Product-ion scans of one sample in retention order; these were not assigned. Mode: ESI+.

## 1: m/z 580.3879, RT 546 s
580.391[100]  227.201[20]  81.031[17]  186.134[15]  577.932[15]  255.232[15]  117.090[14]  137.112[13]  578.400[13]  282.276[12]

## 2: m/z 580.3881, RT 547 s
580.389[100]  117.090[21]  215.143[10]  282.272[8]  186.124[7]  175.131[6]  564.562[6]  564.522[6]  185.119[5]  283.266[5]

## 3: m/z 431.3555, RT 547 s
98.984[100]  429.370[20]  167.069[16]  429.294[15]  431.351[14]  116.994[9]  165.091[6]  133.090[5]  206.101[4]  137.063[4]

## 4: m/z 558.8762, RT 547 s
124.087[100]  556.539[37]  98.986[30]  87.045[28]  166.129[19]  109.100[18]  255.229[18]  555.846[18]  543.494[18]  125.095[17]

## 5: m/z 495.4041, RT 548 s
98.984[100]  435.357[15]  267.172[8]  457.340[8]  87.044[8]  493.223[7]  436.370[7]  157.014[4]  157.127[4]  187.045[4]

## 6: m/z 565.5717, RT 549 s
282.280[100]  565.566[92]  310.310[77]  311.313[23]  283.283[23]  327.339[21]  281.295[17]  299.306[17]  309.329[15]  117.088[3]

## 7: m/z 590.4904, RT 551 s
587.547[100]  588.549[42]  117.089[23]  310.307[11]  590.497[11]  588.417[11]  87.043[9]  587.398[9]  99.080[9]  175.135[9]

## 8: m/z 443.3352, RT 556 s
443.340[100]  399.238[23]  336.123[17]  175.131[15]  95.087[14]  111.120[14]  145.084[14]  99.036[13]  341.204[13]  177.079[12]

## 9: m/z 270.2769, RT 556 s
270.281[100]  195.099[20]  91.900[17]  203.066[13]  93.896[12]  241.054[11]

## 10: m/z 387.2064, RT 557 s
385.261[100]  283.151[76]  341.206[70]  121.104[58]  283.137[58]  383.839[49]  302.042[44]  96.090[41]  234.196[41]  298.304[39]

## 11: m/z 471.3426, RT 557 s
256.235[100]  450.466[100]  227.200[87]  98.972[80]  469.260[80]  247.212[73]  469.320[73]  155.070[70]  280.118[63]  356.260[63]

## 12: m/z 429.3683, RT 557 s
427.302[100]  429.370[65]  219.137[16]  147.113[12]  167.063[12]  177.089[12]  165.108[11]  165.094[11]  426.382[11]  117.095[11]

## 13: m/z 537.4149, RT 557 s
282.280[100]  281.295[36]  283.281[29]  537.417[22]  299.309[12]  101.070[12]  198.909[11]  331.087[9]  286.134[9]  417.191[8]

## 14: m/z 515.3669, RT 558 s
227.201[100]  512.463[83]  513.364[68]  83.084[58]  176.963[58]  303.153[53]  411.268[48]  280.276[43]  339.339[42]  387.235[42]

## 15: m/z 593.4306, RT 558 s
117.090[100]  310.312[36]  273.192[26]  352.254[25]  186.124[21]  311.315[20]  166.127[19]  175.129[19]  334.242[17]  311.363[16]

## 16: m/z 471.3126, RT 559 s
307.035[100]  98.980[93]  218.920[90]  293.057[90]  350.780[86]  423.335[86]  109.103[83]  162.900[83]  413.374[76]  451.419[76]

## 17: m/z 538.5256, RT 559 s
282.281[100]  536.575[23]  281.295[19]  284.295[14]  283.289[12]  299.291[9]  298.273[9]  109.104[7]  199.172[7]  279.138[7]

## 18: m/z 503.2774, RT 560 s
503.284[100]  501.332[15]  457.278[13]  301.153[8]  501.388[8]  311.299[7]  443.340[7]  178.973[7]  486.268[7]  500.404[6]

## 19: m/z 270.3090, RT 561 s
97.099[100]  195.137[100]  111.123[84]  233.229[84]  213.143[59]  121.102[56]

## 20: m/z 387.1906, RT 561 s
385.346[100]  385.276[58]  340.354[29]  309.209[26]  198.085[24]  109.062[23]  149.096[21]  323.934[20]  338.336[20]  147.119[19]

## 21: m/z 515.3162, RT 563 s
98.986[100]  262.253[58]  270.286[41]  512.503[37]  287.038[35]  513.342[34]  326.971[33]  441.191[30]  364.170[29]  229.190[28]

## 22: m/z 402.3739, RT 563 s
402.377[100]  119.091[10]  190.896[9]  159.011[9]  400.376[9]  147.117[8]  95.081[8]  109.101[8]  149.134[8]  400.350[7]

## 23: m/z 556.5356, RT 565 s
556.534[100]  284.296[79]  124.085[77]  538.514[50]  554.429[40]  539.513[30]  293.019[28]  337.234[26]  554.348[25]  310.277[22]

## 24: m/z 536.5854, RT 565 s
282.277[100]  284.291[21]  299.310[20]  281.294[17]  355.073[14]  255.228[13]  177.117[10]  264.267[9]  285.281[9]  433.862[9]

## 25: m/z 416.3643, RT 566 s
416.368[100]  151.076[44]  191.108[16]  150.068[13]  80.947[7]  169.180[7]  248.877[7]  359.082[6]  109.102[5]  152.079[5]

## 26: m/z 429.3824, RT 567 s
427.303[100]  165.092[37]  427.389[15]  177.088[13]  227.189[12]  167.066[12]  247.172[11]  178.094[10]  345.156[10]  219.141[9]

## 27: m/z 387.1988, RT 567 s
385.347[100]  387.197[79]  97.064[23]  385.255[18]  123.083[14]  98.066[12]  109.072[10]  110.072[10]  163.115[9]  173.132[7]

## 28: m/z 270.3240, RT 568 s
85.102[100]  190.166[81]  251.027[78]

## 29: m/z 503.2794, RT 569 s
503.284[100]  411.276[12]  400.223[8]  264.273[8]  501.350[8]  461.346[7]  220.208[6]  254.285[6]  117.095[5]  448.502[5]

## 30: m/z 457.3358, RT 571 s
457.340[100]  123.945[7]  193.153[7]  229.196[6]  139.007[6]  394.275[6]  214.994[6]  329.249[6]  438.339[6]  454.437[6]

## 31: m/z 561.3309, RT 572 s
561.324[100]  559.384[88]  282.282[43]  124.086[31]  544.510[29]  264.267[28]  559.524[24]  310.311[24]  309.322[13]  545.515[12]

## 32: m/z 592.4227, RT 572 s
592.423[100]  310.314[56]  283.260[52]  589.357[28]  355.076[23]  255.225[23]  339.287[22]  589.545[22]  289.224[21]  115.066[20]

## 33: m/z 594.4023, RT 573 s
594.405[100]  310.314[14]  592.422[14]  87.044[12]  95.081[9]  591.394[9]  577.524[9]  227.201[8]  592.523[7]  591.940[7]

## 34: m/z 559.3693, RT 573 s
124.087[100]  87.045[47]  515.319[47]  183.065[39]  266.272[33]  264.269[32]  557.362[31]  359.229[30]  125.095[29]  179.078[21]

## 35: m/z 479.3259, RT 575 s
98.983[100]  479.326[48]  435.357[20]  267.168[18]  228.228[16]  256.267[11]  436.370[11]  284.293[10]  268.180[8]  124.940[6]

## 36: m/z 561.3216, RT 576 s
559.388[100]  561.323[91]  124.087[15]  559.510[10]  282.274[10]  280.274[8]  515.322[7]  310.304[7]  544.507[7]  545.543[7]

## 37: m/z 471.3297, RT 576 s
471.325[100]  183.075[9]  383.364[9]  469.273[9]  469.355[8]  468.467[8]  324.196[7]  468.338[6]  117.092[6]  409.201[6]

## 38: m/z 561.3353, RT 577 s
559.378[100]  561.328[93]  124.085[31]  559.521[17]  282.277[13]  310.312[13]  515.313[11]  179.107[6]  284.159[6]  173.060[5]

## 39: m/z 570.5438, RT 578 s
570.550[100]  284.287[39]  552.525[36]  285.296[18]  568.579[18]  298.309[12]  241.211[11]  567.545[11]  266.283[9]  132.065[9]

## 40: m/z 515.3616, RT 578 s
515.355[100]  512.510[15]  199.171[8]  513.502[8]  513.398[7]  513.323[5]  468.370[5]  89.059[5]  257.153[5]  256.268[4]

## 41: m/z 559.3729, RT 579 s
559.375[100]  124.084[29]  557.369[22]  89.061[13]  532.605[13]  515.325[12]  117.092[10]  125.080[9]  411.235[9]  81.036[8]

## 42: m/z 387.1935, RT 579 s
341.202[100]  385.265[44]  99.117[40]  368.138[38]  215.123[28]  385.359[28]  342.189[23]  130.088[21]  168.079[21]  267.188[21]

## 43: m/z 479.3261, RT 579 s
98.983[100]  479.330[64]  435.360[16]  268.169[12]  267.169[10]  436.363[8]  228.230[7]  339.290[6]  311.140[6]  361.240[5]

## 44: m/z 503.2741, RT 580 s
503.281[100]  457.279[9]  443.336[9]  149.100[5]  399.239[5]  179.081[5]  213.166[5]  411.275[5]  247.247[5]  403.203[5]

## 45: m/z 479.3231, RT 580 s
98.984[100]  479.324[80]  436.371[12]  465.388[10]  80.976[9]  308.116[9]  461.278[7]  194.158[7]  340.359[6]  419.231[6]

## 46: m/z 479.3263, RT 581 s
479.322[100]  98.983[81]  435.356[25]  267.178[20]  391.350[11]  436.363[8]  268.176[8]  133.087[6]  95.086[6]  229.237[6]

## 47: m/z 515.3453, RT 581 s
469.310[100]  513.388[66]  169.085[57]  233.177[57]  130.092[52]  513.336[49]  190.899[46]  295.182[46]  376.294[46]  470.317[46]

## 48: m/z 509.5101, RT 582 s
254.249[100]  509.505[97]  282.281[63]  281.298[32]  255.252[28]  271.272[24]  226.216[19]  506.528[16]  162.104[14]  283.266[13]

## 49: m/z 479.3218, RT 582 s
98.984[100]  479.324[82]  476.431[10]  267.168[9]  269.185[7]  293.132[6]  465.431[6]  100.988[6]  116.994[6]  147.081[5]

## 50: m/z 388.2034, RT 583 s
388.198[100]  386.262[22]  342.202[18]  385.269[17]  341.196[13]  324.294[11]  252.745[11]  168.075[10]  327.253[9]  386.310[9]

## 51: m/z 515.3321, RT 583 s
257.271[100]  512.487[100]  256.270[78]  457.347[63]  283.259[59]  469.343[57]  341.305[55]  355.171[49]  477.009[49]  513.194[47]

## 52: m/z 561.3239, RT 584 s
559.382[100]  561.321[83]  559.519[27]  124.086[15]  282.280[12]  515.328[11]  310.307[8]  90.976[6]  559.317[6]  418.289[5]

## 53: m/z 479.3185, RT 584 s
479.325[100]  98.983[88]  477.281[9]  268.172[8]  124.945[8]  436.367[8]  311.128[6]  435.363[5]  124.920[5]  473.880[5]

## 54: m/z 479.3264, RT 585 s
479.323[100]  98.984[82]  267.170[31]  311.127[14]  436.359[13]  435.363[10]  211.106[7]  116.999[6]  345.213[5]  465.387[5]

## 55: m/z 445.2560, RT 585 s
443.311[100]  391.292[22]  341.197[21]  442.404[20]  424.411[14]  113.051[11]  165.087[11]  259.124[11]  136.099[10]

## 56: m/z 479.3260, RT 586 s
479.326[100]  98.983[93]  435.359[11]  116.997[8]  267.172[8]  273.228[8]  436.362[7]  80.973[7]  469.388[6]  124.937[5]

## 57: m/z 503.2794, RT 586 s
503.280[100]  501.314[11]  149.139[7]  198.086[7]  167.067[6]  477.398[6]  399.242[6]  414.367[5]  458.244[5]  164.925[5]

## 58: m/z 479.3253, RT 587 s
98.983[100]  479.329[94]  311.139[18]  436.357[11]  285.182[9]  145.089[8]  477.446[8]  178.945[7]  434.888[7]  315.028[6]

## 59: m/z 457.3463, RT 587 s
457.340[100]  411.279[7]  82.944[6]  119.086[6]  391.318[5]  256.087[5]  455.327[5]  187.039[4]  321.213[4]  390.976[4]

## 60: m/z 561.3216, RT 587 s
559.382[100]  561.325[89]  515.319[14]  559.517[12]  124.086[11]  310.312[9]  282.280[7]  281.295[7]  497.740[6]  516.946[6]

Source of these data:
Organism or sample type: Homo sapiens
Instrument: maXis
Study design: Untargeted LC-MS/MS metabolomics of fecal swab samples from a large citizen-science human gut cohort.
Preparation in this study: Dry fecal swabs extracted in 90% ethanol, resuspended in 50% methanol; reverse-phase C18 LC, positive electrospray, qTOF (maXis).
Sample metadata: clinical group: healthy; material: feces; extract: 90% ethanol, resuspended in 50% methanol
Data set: AmericanGut3K dataset
Accession: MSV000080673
